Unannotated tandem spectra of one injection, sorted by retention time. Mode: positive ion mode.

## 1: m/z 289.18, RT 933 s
(271.050,999),
(229.099,198),
(243.111,152),
(253.074,120),
(261.141,105),
(231.031,98),
(225.087,42),
(247.070,41),
(227.041,41),
(245.111,40)

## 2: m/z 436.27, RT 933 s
(347.120,999),
(418.195,497),
(419.032,319),
(391.036,253),
(401.174,148),
(362.953,89),
(400.044,85),
(345.251,82),
(372.899,74),
(273.228,59)

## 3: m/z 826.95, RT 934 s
(808.126,999),
(809.003,824),
(790.342,465),
(764.351,286),
(782.228,268),
(772.210,245),
(730.981,233),
(804.333,210),
(723.741,196),
(355.161,168)

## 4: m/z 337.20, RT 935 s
(319.049,999),
(235.063,165),
(301.200,150),
(291.102,96),
(320.167,79),
(305.071,72),
(273.082,56),
(277.231,53),
(309.043,48),
(249.120,45)

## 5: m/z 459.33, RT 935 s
(441.118,999),
(423.197,306),
(413.212,179),
(415.237,158),
(442.139,127),
(395.134,71),
(399.188,67),
(424.026,65),
(431.276,51),
(405.186,50)

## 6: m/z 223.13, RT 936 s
(205.060,999),
(163.139,247),
(177.066,194),
(181.146,191),
(195.023,121),
(165.041,109),
(179.183,95),
(138.990,67),
(149.011,63),
(206.032,54)

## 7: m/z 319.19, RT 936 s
(301.073,999),
(283.095,188),
(273.141,141),
(291.279,82),
(259.040,79),
(301.900,70),
(255.105,59),
(275.328,37),
(247.103,35),
(241.198,34)

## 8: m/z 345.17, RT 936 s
(327.066,999),
(299.179,164),
(285.125,131),
(317.116,128),
(309.098,98),
(301.208,82),
(281.024,70),
(245.182,49),
(283.173,38),
(328.094,37)

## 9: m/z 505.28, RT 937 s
(487.119,999),
(469.187,253),
(488.050,124),
(445.288,99),
(451.110,88),
(459.309,88),
(377.166,58),
(461.270,57),
(275.140,54),
(441.272,52)

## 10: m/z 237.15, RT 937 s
(219.025,999),
(191.166,757),
(195.065,185),
(177.155,156),
(209.086,136),
(201.190,122),
(179.087,81),
(175.161,81),
(159.140,78),
(173.081,67)

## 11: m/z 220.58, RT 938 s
(202.997,999),
(202.037,410),
(179.089,239),
(192.092,199),
(175.110,193),
(178.019,155),
(193.115,148),
(175.967,135),
(204.181,115),
(177.054,113)

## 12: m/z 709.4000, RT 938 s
(691.111,999),
(673.001,142),
(666.219,82),
(665.577,80),
(692.331,73),
(663.292,71),
(581.211,62),
(647.241,60),
(665.048,52),
(573.151,50)

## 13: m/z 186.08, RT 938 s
(168.070,999),
(143.967,233),
(125.943,231),
(158.018,103),
(170.997,81),
(139.923,66),
(154.153,53),
(138.028,45),
(141.966,43),
(156.049,41)

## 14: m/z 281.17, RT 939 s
(263.080,999),
(235.063,173),
(253.071,140),
(245.062,107),
(237.068,81),
(239.140,70),
(221.015,68),
(264.287,58),
(219.047,44),
(249.043,44)

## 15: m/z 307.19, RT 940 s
(289.090,999),
(261.116,142),
(271.122,135),
(279.144,91),
(247.199,67),
(233.091,58),
(251.099,56),
(243.174,52),
(245.097,48),
(219.095,43)

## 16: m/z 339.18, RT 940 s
(321.064,999),
(293.036,151),
(303.104,150),
(322.088,122),
(294.152,67),
(279.163,65),
(295.168,55),
(297.282,46),
(275.188,43),
(285.031,40)

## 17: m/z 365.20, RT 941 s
(347.087,999),
(319.057,230),
(329.069,165),
(273.118,80),
(320.163,54),
(305.108,48),
(301.222,45),
(348.063,45),
(321.137,40),
(184.837,33)

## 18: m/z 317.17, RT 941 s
(299.104,999),
(271.082,212),
(281.174,131),
(257.121,100),
(289.190,74),
(253.239,60),
(261.090,54),
(275.190,44),
(255.113,43),
(263.204,41)

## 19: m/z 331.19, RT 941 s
(313.068,999),
(295.080,136),
(285.174,110),
(267.095,84),
(287.035,75),
(303.106,71),
(271.111,64),
(257.124,50),
(314.092,46),
(176.988,32)

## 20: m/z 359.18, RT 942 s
(341.158,999),
(323.160,145),
(313.136,143),
(315.255,103),
(299.063,92),
(342.044,86),
(295.143,64),
(340.032,59),
(297.182,40),
(317.268,39)

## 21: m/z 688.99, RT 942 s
(671.143,999),
(670.133,722),
(625.411,181),
(644.342,167),
(627.182,161),
(653.275,143),
(626.371,135),
(652.133,131),
(643.311,107),
(636.012,98)

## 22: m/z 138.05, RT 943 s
(96.993,999),
(119.904,646),
(109.939,465),
(93.862,56),
(82.053,49),
(94.977,44)

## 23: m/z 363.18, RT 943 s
(345.151,999),
(327.020,251),
(316.939,173),
(344.222,116),
(299.192,103),
(303.188,81),
(319.068,70),
(346.152,56),
(288.976,55),
(301.277,54)

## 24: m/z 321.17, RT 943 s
(303.032,999),
(285.233,161),
(233.108,160),
(275.192,102),
(261.137,90),
(257.148,80),
(277.064,75),
(247.055,66),
(289.054,64),
(219.112,49)

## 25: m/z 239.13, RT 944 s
(179.080,999),
(221.009,405),
(163.008,155),
(160.984,56),
(210.960,55),
(193.104,49),
(197.078,38),
(203.152,29),
(181.169,25)

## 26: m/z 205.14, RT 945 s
(86.932,999),
(187.121,495),
(177.049,247),
(159.033,108),
(163.004,90),
(161.004,90),
(145.007,74),
(149.050,73),
(168.840,66),
(188.075,57)

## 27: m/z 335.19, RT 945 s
(317.079,999),
(299.070,174),
(289.062,133),
(275.138,73),
(281.194,62),
(271.123,50),
(307.207,40),
(273.198,35),
(277.147,35),
(253.165,34)

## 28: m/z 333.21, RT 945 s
(315.114,999),
(287.138,172),
(297.057,144),
(273.067,102),
(269.311,67),
(289.230,44),
(301.050,41),
(255.144,37),
(271.202,35),
(305.251,35)

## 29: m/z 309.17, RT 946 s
(291.030,999),
(263.158,132),
(273.096,130),
(249.098,86),
(277.017,72),
(292.130,55),
(281.095,54),
(245.145,51),
(267.145,51),
(265.149,42)

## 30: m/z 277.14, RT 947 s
(259.016,999),
(231.047,177),
(235.134,146),
(260.121,137),
(217.064,96),
(249.062,66),
(241.214,63),
(277.144,62),
(233.099,61),
(219.039,47)

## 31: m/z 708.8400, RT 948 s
(691.136,999),
(690.130,625),
(672.278,132),
(629.122,107),
(581.357,96),
(659.432,95),
(647.164,86),
(689.622,82),
(662.926,75),
(510.446,66)

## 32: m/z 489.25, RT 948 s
(470.974,999),
(453.167,243),
(443.200,138),
(425.013,68),
(472.097,50),
(445.213,49),
(444.319,41),
(429.138,38),
(435.386,36),
(434.531,36)

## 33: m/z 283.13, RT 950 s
(265.097,999),
(255.169,621),
(237.086,232),
(239.121,82),
(247.144,73),
(223.073,70),
(211.196,29),
(221.233,29),
(183.060,26),
(241.214,26)

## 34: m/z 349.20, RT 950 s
(331.109,999),
(313.218,162),
(303.055,143),
(289.179,72),
(332.150,45),
(285.132,45),
(287.215,45),
(304.111,43),
(275.166,37),
(271.051,33)

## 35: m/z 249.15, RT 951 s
(231.058,999),
(203.072,273),
(189.017,134),
(213.055,115),
(221.074,87),
(186.999,76),
(207.116,72),
(193.080,69),
(232.146,61),
(185.038,60)

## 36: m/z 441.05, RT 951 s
(423.128,999),
(422.217,467),
(405.189,256),
(395.263,234),
(376.966,128),
(387.121,86),
(295.169,81),
(394.104,71),
(378.242,51),
(424.034,46)

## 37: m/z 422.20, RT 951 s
(404.165,999),
(405.060,492),
(402.981,180),
(386.160,159),
(359.073,138),
(377.174,131),
(387.109,130),
(378.030,91),
(358.366,83),
(341.169,71)

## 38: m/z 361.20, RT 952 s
(343.075,999),
(315.049,206),
(342.241,162),
(325.209,150),
(297.124,69),
(316.307,60),
(344.071,54),
(301.087,41),
(287.128,41),
(303.137,38)

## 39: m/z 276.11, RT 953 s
(258.063,999),
(248.147,213),
(259.143,187),
(230.012,179),
(234.078,170),
(240.228,133),
(256.998,120),
(244.072,101),
(216.058,97),
(231.136,87)

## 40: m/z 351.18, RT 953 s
(333.065,999),
(315.115,287),
(305.111,206),
(291.098,94),
(287.070,91),
(332.112,81),
(334.061,68),
(251.200,46),
(306.143,43),
(297.108,43)

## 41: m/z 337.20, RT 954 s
(319.081,999),
(235.161,571),
(305.194,153),
(301.014,141),
(291.116,111),
(207.176,88),
(150.987,74),
(287.161,68),
(277.006,62),
(189.179,61)

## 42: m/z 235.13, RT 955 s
(217.043,999),
(179.033,314),
(189.010,256),
(175.051,197),
(193.061,169),
(207.161,97),
(191.147,74),
(161.121,60),
(177.199,55),
(173.089,51)

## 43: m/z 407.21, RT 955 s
(389.143,999),
(371.054,181),
(361.036,135),
(363.185,89),
(390.078,83),
(362.170,79),
(343.225,48),
(347.023,45),
(353.096,41),
(345.219,33)

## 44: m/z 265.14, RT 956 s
(247.067,999),
(219.136,239),
(204.984,149),
(180.995,91),
(237.224,78),
(228.995,74),
(221.009,59),
(207.174,58),
(200.993,45),
(191.129,42)

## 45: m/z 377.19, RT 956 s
(359.078,999),
(341.133,275),
(331.073,220),
(358.142,169),
(313.126,79),
(360.099,77),
(332.150,77),
(315.078,65),
(299.108,48),
(333.258,46)

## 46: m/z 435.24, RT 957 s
(417.112,999),
(399.012,190),
(389.083,146),
(371.250,99),
(418.221,94),
(390.211,77),
(417.687,76),
(391.188,61),
(407.125,60),
(363.159,51)

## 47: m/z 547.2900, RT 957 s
(529.148,999),
(511.093,163),
(530.058,138),
(528.242,138),
(419.087,103),
(503.316,103),
(466.148,74),
(501.115,60),
(375.262,37),
(483.432,29)

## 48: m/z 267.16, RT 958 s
(249.061,999),
(221.203,132),
(231.042,113),
(239.087,113),
(225.106,91),
(207.042,91),
(203.120,35),
(234.850,33),
(211.045,32),
(208.867,29)

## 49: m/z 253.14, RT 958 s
(235.001,999),
(207.103,152),
(225.021,136),
(193.077,75),
(217.052,66),
(197.020,46),
(234.131,45),
(209.072,39),
(235.866,33),
(211.049,32)

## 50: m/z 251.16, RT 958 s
(233.011,999),
(205.122,157),
(215.072,140),
(191.023,76),
(223.146,65),
(234.113,62),
(209.136,55),
(195.126,51),
(187.067,44),
(123.163,40)

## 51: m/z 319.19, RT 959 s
(301.088,999),
(273.135,194),
(283.053,153),
(259.137,107),
(255.158,76),
(291.165,69),
(275.128,60),
(302.135,48),
(277.123,47),
(256.988,43)

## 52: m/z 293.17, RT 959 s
(275.089,999),
(219.098,162),
(247.025,137),
(257.056,123),
(233.263,68),
(229.042,66),
(265.071,64),
(220.154,63),
(249.149,59),
(248.032,56)

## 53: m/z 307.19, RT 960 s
(289.029,999),
(271.174,134),
(261.107,124),
(243.082,58),
(247.159,52),
(279.087,51),
(275.151,45),
(265.127,40),
(288.105,32),
(290.194,32)

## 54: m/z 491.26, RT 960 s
(473.130,999),
(455.154,160),
(474.089,151),
(444.947,131),
(363.279,92),
(427.118,90),
(447.106,76),
(446.323,71),
(429.171,59),
(482.109,48)

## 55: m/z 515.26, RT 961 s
(497.125,999),
(479.096,220),
(359.142,152),
(498.195,146),
(471.286,110),
(331.259,100),
(469.197,91),
(473.046,42),
(388.203,42),
(452.239,39)

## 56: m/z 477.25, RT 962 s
(459.102,999),
(441.103,253),
(458.251,164),
(431.175,152),
(460.177,97),
(412.974,65),
(433.287,49),
(331.142,48),
(423.134,44),
(397.130,43)

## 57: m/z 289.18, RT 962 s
(271.042,999),
(229.024,154),
(243.203,141),
(261.013,140),
(253.154,133),
(247.101,100),
(225.144,74),
(215.203,51),
(272.088,45),
(188.829,44)

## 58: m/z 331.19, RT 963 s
(313.048,999),
(295.096,177),
(285.065,137),
(303.150,77),
(270.959,59),
(267.037,52),
(289.147,39),
(252.974,38),
(247.095,38),
(287.096,36)

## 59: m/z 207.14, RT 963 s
(189.042,999),
(151.003,488),
(165.051,415),
(179.053,224),
(160.978,194),
(147.017,165),
(149.033,154),
(111.014,112),
(107.035,84),
(123.053,77)

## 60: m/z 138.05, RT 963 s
(95.872,999),
(120.013,402),
(96.931,360),
(110.088,307),
(121.161,35),
(122.953,29),
(91.880,28),
(81.964,23),
(81.054,21)

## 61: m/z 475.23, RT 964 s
(457.200,999),
(439.127,209),
(347.131,183),
(456.237,166),
(429.163,108),
(458.126,89),
(413.142,69),
(411.326,60),
(431.183,58),
(438.161,57)

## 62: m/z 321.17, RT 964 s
(303.026,999),
(285.125,173),
(275.148,159),
(261.190,95),
(257.194,74),
(277.056,53),
(293.106,47),
(243.055,35),
(259.172,33),
(182.997,28)

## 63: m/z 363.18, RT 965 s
(345.090,999),
(317.036,189),
(327.078,154),
(303.122,95),
(343.996,82),
(346.108,63),
(335.095,47),
(285.008,46),
(309.188,36),
(231.061,36)

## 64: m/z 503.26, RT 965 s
(485.130,999),
(467.424,142),
(457.293,118),
(441.150,115),
(459.292,112),
(486.422,92),
(449.212,80),
(439.304,79),
(443.239,75),
(458.320,69)

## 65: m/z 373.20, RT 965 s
(355.038,999),
(337.032,216),
(327.091,170),
(355.985,102),
(329.118,90),
(313.172,84),
(328.070,58),
(344.956,49),
(354.194,48),
(311.123,45)

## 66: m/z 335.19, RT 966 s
(317.117,999),
(299.137,157),
(289.097,145),
(271.186,68),
(281.076,61),
(261.104,48),
(273.003,43),
(247.075,39),
(292.978,38),
(318.152,34)

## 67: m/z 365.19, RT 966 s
(347.071,999),
(329.086,226),
(348.178,109),
(247.036,81),
(346.203,75),
(319.013,71),
(305.068,63),
(301.114,52),
(321.069,51),
(311.143,42)

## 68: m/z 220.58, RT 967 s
(203.073,999),
(202.155,605),
(175.015,231),
(161.073,180),
(192.090,176),
(176.867,159),
(178.968,153),
(193.034,152),
(178.015,150),
(164.036,122)

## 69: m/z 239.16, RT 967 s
(221.028,999),
(163.050,307),
(197.066,192),
(178.951,162),
(211.132,144),
(192.991,129),
(203.015,77),
(175.158,62),
(161.035,53),
(207.118,52)

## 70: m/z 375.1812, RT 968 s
(312.131,999),
(358.065,298),
(357.210,202),
(358.996,85),
(121.914,67),
(331.226,66),
(329.048,46),
(339.043,37),
(330.230,37),
(340.148,33)

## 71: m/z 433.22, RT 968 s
(415.086,999),
(397.153,217),
(387.113,120),
(416.007,74),
(369.212,63),
(414.206,62),
(388.195,61),
(305.109,42),
(433.221,40),
(405.264,39)

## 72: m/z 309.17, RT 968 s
(291.074,999),
(182.018,287),
(263.036,197),
(272.988,172),
(290.170,137),
(249.021,114),
(163.021,94),
(277.114,81),
(245.114,67),
(120.987,66)

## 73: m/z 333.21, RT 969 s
(315.092,999),
(287.134,196),
(297.114,142),
(289.205,83),
(269.077,60),
(273.205,57),
(259.182,45),
(300.977,42),
(305.173,34),
(271.205,32)

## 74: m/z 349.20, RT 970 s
(331.084,999),
(303.126,199),
(313.160,191),
(289.120,71),
(285.152,55),
(332.131,53),
(271.097,51),
(321.364,35),
(317.068,32),
(275.201,29)

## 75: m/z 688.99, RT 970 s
(671.193,999),
(670.376,349),
(669.870,237),
(671.959,135),
(642.305,98),
(616.609,89),
(643.253,85),
(644.403,84),
(652.097,82),
(482.941,75)

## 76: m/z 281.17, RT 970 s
(263.113,999),
(235.047,143),
(245.124,142),
(253.159,94),
(220.989,89),
(249.163,60),
(237.117,53),
(264.162,50),
(219.052,43),
(217.134,40)

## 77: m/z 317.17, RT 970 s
(299.080,999),
(271.053,176),
(281.158,144),
(257.137,129),
(289.071,93),
(253.095,58),
(239.044,55),
(275.222,53),
(215.056,49),
(258.981,47)

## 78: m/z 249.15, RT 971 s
(231.079,999),
(203.131,160),
(189.070,75),
(221.190,67),
(207.202,65),
(146.976,61),
(213.163,51),
(187.025,49),
(174.970,45),
(191.087,32)

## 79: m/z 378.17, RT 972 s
(314.159,999),
(313.193,580),
(360.115,487),
(359.104,334),
(361.030,262),
(312.095,223),
(333.064,119),
(121.907,106),
(315.253,75),
(332.145,72)

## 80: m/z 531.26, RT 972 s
(513.079,999),
(495.206,237),
(512.516,175),
(403.223,141),
(514.265,122),
(485.222,103),
(467.142,80),
(487.182,59),
(384.985,54),
(471.084,53)

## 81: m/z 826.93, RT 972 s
(808.280,999),
(809.038,860),
(782.483,642),
(791.278,496),
(777.245,444),
(781.887,424),
(780.374,377),
(619.303,314),
(389.301,179),
(746.533,175)

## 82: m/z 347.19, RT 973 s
(329.141,999),
(311.030,159),
(301.173,157),
(283.067,71),
(287.200,61),
(285.128,47),
(293.161,43),
(303.185,42),
(273.004,40),
(330.189,37)

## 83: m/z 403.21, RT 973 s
(385.063,999),
(357.079,191),
(367.136,147),
(339.124,71),
(358.081,67),
(386.187,67),
(359.275,64),
(403.209,51),
(371.025,47),
(341.253,43)

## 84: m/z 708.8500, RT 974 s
(691.288,999),
(690.102,686),
(664.488,188),
(665.190,118),
(389.462,109),
(692.110,96),
(580.349,94),
(672.147,81),
(647.280,78),
(478.285,73)

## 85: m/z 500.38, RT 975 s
(483.076,999),
(482.127,780),
(455.058,113),
(465.021,101),
(438.220,76),
(454.137,73),
(373.066,67),
(464.133,48),
(437.026,46),
(440.011,44)

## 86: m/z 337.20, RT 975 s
(319.075,999),
(291.208,136),
(301.219,117),
(320.155,79),
(309.136,63),
(277.090,60),
(273.134,54),
(275.215,54),
(235.087,52),
(289.150,47)

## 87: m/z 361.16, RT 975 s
(343.106,999),
(315.087,223),
(325.131,220),
(342.197,141),
(297.126,82),
(316.146,56),
(333.052,48),
(343.992,48),
(255.016,45),
(317.083,41)

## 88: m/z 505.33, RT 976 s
(487.135,999),
(469.123,134),
(459.096,96),
(447.305,95),
(441.326,61),
(445.320,57),
(488.096,56),
(443.355,54),
(451.135,40),
(461.430,40)

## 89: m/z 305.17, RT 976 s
(287.051,999),
(259.184,198),
(269.140,120),
(245.152,72),
(277.165,68),
(247.181,55),
(263.023,43),
(261.090,41),
(288.112,39),
(229.149,38)

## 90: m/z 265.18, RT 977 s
(247.075,999),
(219.010,213),
(205.077,131),
(221.073,107),
(229.035,81),
(223.119,72),
(187.075,67),
(201.090,64),
(165.149,50),
(237.175,47)

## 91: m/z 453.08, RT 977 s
(435.057,999),
(416.984,536),
(434.183,403),
(389.103,122),
(289.101,113),
(408.031,110),
(406.924,101),
(399.193,66),
(416.174,64),
(409.035,55)

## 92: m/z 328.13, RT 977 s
(310.047,999),
(282.126,940),
(311.097,155),
(222.082,140),
(264.154,95),
(281.036,94),
(248.160,78),
(283.014,74),
(268.134,69),
(266.049,68)

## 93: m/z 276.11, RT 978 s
(258.059,999),
(234.049,241),
(230.028,149),
(248.134,117),
(257.169,110),
(259.104,108),
(231.178,96),
(218.089,64),
(202.056,63),
(217.263,57)

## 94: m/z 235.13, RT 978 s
(216.997,999),
(207.107,505),
(189.102,373),
(175.046,319),
(144.980,208),
(179.047,188),
(193.046,159),
(104.961,139),
(147.012,104),
(161.073,85)

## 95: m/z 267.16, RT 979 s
(249.091,999),
(221.011,201),
(231.139,143),
(207.148,97),
(203.101,64),
(225.232,54),
(239.255,47),
(235.025,44),
(223.061,43),
(250.084,37)

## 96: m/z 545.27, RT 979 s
(527.041,999),
(509.064,292),
(528.148,240),
(526.176,141),
(481.287,140),
(500.126,126),
(499.199,77),
(417.304,67),
(500.968,63),
(485.124,49)

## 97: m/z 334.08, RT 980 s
(316.135,999),
(315.175,913),
(289.110,310),
(287.035,289),
(288.092,250),
(297.122,234),
(317.146,203),
(271.072,180),
(290.018,179),
(273.166,176)

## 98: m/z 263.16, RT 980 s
(245.064,999),
(203.021,231),
(217.107,175),
(207.010,140),
(227.015,126),
(185.115,112),
(221.044,96),
(159.075,95),
(146.990,91),
(235.031,90)

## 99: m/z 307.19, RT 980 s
(289.032,999),
(261.176,197),
(271.118,163),
(247.033,101),
(279.045,72),
(290.190,59),
(243.212,49),
(288.107,48),
(245.077,47),
(249.125,40)

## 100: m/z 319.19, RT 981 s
(301.076,999),
(283.161,177),
(273.053,149),
(291.027,93),
(255.191,68),
(259.177,63),
(276.999,57),
(241.161,48),
(245.210,47),
(275.270,44)

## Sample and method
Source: Ircinia campana
Instrument: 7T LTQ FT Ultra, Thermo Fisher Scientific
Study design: Dissolved organic matter in reef seawater was profiled to test how sponge metabolism changes its composition. Seawater entering (inhalant) and exiting (exhalent) two Caribbean sponge species was compared with off reef seawater.
Material: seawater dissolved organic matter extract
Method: reverse phase LC, positive ESI, FT-ICR
Treatment: inhalant reef water
Setting: near-shore hard bottom reef
Study: MetaboLights MTBLS281 - GNPS Sponge exhalent seawater contains a unique chemical profile of dissolved organic matter
